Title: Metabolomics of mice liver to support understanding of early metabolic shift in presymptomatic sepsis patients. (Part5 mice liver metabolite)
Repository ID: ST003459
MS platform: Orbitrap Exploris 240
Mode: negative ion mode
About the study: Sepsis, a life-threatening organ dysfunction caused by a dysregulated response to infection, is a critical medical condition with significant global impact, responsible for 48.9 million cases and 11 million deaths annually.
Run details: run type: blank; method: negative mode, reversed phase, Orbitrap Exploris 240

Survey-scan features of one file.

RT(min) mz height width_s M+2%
13.56 582.881 3.4e4 9 -
13.56 597.790 3.1e4 8 -
13.56 101.981 3.1e4 15 -
13.57 209.919 3.9e4 3 -
13.57 276.896 3.9e4 20 -
13.57 340.203 3.5e4 8 -
13.57 349.903 3.2e4 7 -
13.57 778.710 3.1e4 13 -
13.57 186.853 3.0e4 7 -
13.57 189.940 2.7e4 6 -
13.57 602.766 2.6e4 6 -
13.58 197.924 4.1e4 10 -
13.58 257.919 4.1e4 118 -
13.58 793.691 3.7e4 15 -
13.58 464.163 3.6e4 12 -
13.58 667.704 2.6e4 7 -
13.60 397.138 4.1e4 5 -
13.60 162.934 3.8e4 27 -
13.60 259.872 3.8e4 21 -
13.60 131.935 3.5e4 7 -
13.60 544.819 3.1e4 6 -
13.61 452.923 4.4e4 69 -
13.61 321.872 3.6e4 5 -
13.61 214.926 3.1e4 4 -
13.61 327.907 3.0e4 7 -
13.62 654.806 4.3e4 53 -
13.62 173.876 3.7e4 22 -
13.62 126.905 2.4e4 5 -
13.63 172.894 4.1e4 11 -
13.63 541.824 3.3e4 26 -
13.63 308.864 3.2e4 3 -
13.63 333.864 3.0e4 9 -
13.63 186.934 2.8e4 5 -
13.63 257.906 2.4e4 4 -
13.64 462.878 6.8e4 5 -
13.64 594.838 2.9e4 5 -
13.64 669.750 2.8e4 5 -
13.65 519.778 4.1e4 48 -
13.65 266.896 3.8e4 53 -
13.65 860.678 3.2e4 8 -
13.65 343.893 2.6e4 8 -
13.65 214.880 2.6e4 5 -
13.66 518.832 5.1e4 12 -
13.66 114.949 3.3e4 22 -
13.66 166.994 3.2e4 12 -
13.66 199.894 2.8e4 11 -
13.66 260.981 2.4e4 7 -
13.67 261.881 3.5e4 9 -
13.67 75.009 3.0e4 5 -
13.67 119.033 2.5e4 4 -
13.68 309.857 4.5e4 34 -
13.68 507.876 4.3e4 76 -
13.68 238.858 3.4e4 13 -
13.68 324.908 3.2e4 10 -
13.68 209.929 3.0e4 9 -
13.68 624.708 2.8e4 6 -
13.69 500.785 9.1e4 5 -
13.69 660.709 6.4e4 5 -
13.69 583.810 2.7e4 10 -
13.69 100.953 2.6e4 9 -
13.69 203.074 2.5e4 7 -
13.69 388.889 2.3e4 11 -
13.69 220.945 2.2e4 5 -
13.71 216.870 4.1e4 20 -
13.71 455.787 3.5e4 4 -
13.71 131.944 3.2e4 11 -
13.71 228.897 3.2e4 9 -
13.71 197.924 3.1e4 5 -
13.71 407.879 3.0e4 5 -
13.71 525.772 2.9e4 11 -
13.71 324.846 2.8e4 4 -
13.71 184.890 2.8e4 7 -
13.72 102.934 7.7e4 20 -
13.72 147.935 3.4e4 7 -
13.72 156.895 2.8e4 8 -
13.73 260.902 3.2e4 6 -
13.73 236.880 2.6e4 5 -
13.73 566.772 2.6e4 8 -
13.74 579.812 2.8e4 8 -
13.75 304.914 6.4e4 5 -
13.75 678.796 3.7e4 21 -
13.75 172.893 3.7e4 5 -
13.75 256.868 3.5e4 26 -
13.75 155.897 3.3e4 9 -
13.75 130.984 3.2e4 5 -
13.75 617.768 3.2e4 3 -
13.76 176.949 4.4e4 32 -
13.76 157.863 3.7e4 26 -
13.76 318.798 3.4e4 11 -
13.76 474.781 3.1e4 14 -
13.76 130.940 2.8e4 7 -
13.76 624.707 2.6e4 6 -
13.76 191.843 2.6e4 3 -
13.76 186.114 2.5e4 5 -
13.76 592.763 2.4e4 5 -
13.77 142.929 6.0e4 63 -
13.77 397.138 5.5e4 7 -
13.77 312.836 5.1e4 11 -
13.77 86.947 4.1e4 18 -
13.77 201.867 4.0e4 5 -
